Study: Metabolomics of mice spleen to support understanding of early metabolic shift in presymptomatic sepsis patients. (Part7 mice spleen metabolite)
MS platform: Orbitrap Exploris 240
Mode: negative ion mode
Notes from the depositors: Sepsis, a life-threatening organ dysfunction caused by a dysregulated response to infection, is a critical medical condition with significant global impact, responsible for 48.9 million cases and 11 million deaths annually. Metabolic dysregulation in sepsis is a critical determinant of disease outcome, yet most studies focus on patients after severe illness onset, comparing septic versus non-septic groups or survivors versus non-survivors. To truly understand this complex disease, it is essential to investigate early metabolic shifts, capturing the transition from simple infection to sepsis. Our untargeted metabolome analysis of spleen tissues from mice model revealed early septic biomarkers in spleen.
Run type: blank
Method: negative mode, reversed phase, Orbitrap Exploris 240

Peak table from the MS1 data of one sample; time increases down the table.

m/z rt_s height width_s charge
251.938 570 3.5e4 16 -
130.984 570 3.3e4 21 -
136.906 570 3.0e4 41 -
231.924 570 2.9e4 14 -
265.877 570 2.7e4 8 -
236.879 570 2.7e4 7 -
302.874 570 2.7e4 3 -
466.796 570 2.5e4 5 -
285.853 571 3.7e4 9 -
127.942 571 3.7e4 23 -
146.884 571 3.5e4 7 -
186.853 571 3.1e4 6 -
125.870 571 2.7e4 11 -
318.873 572 2.9e4 7 -
238.858 572 3.6e4 44 -
187.097 572 2.4e4 5 -
187.842 572 2.3e4 7 -
530.792 573 3.5e4 10 -
276.896 573 3.1e4 6 -
324.908 573 3.0e4 12 -
189.889 574 3.8e4 29 -
159.008 574 2.8e4 15 -
294.880 574 4.2e4 191 -
390.872 574 4.0e4 13 -
403.849 574 3.6e4 10 -
117.000 574 3.2e4 11 -
744.785 574 3.2e4 6 -
330.827 574 3.0e4 7 -
157.863 574 2.9e4 14 -
201.867 574 2.8e4 6 -
233.890 575 3.1e4 45 -
131.944 575 3.1e4 9 -
119.033 575 2.9e4 19 -
464.880 575 2.3e4 5 -
661.384 576 9.5e4 3 -
199.894 576 3.1e4 7 -
127.867 576 2.8e4 6 -
137.896 576 2.7e4 30 -
214.926 576 2.3e4 4 -
394.817 576 3.5e4 7 -
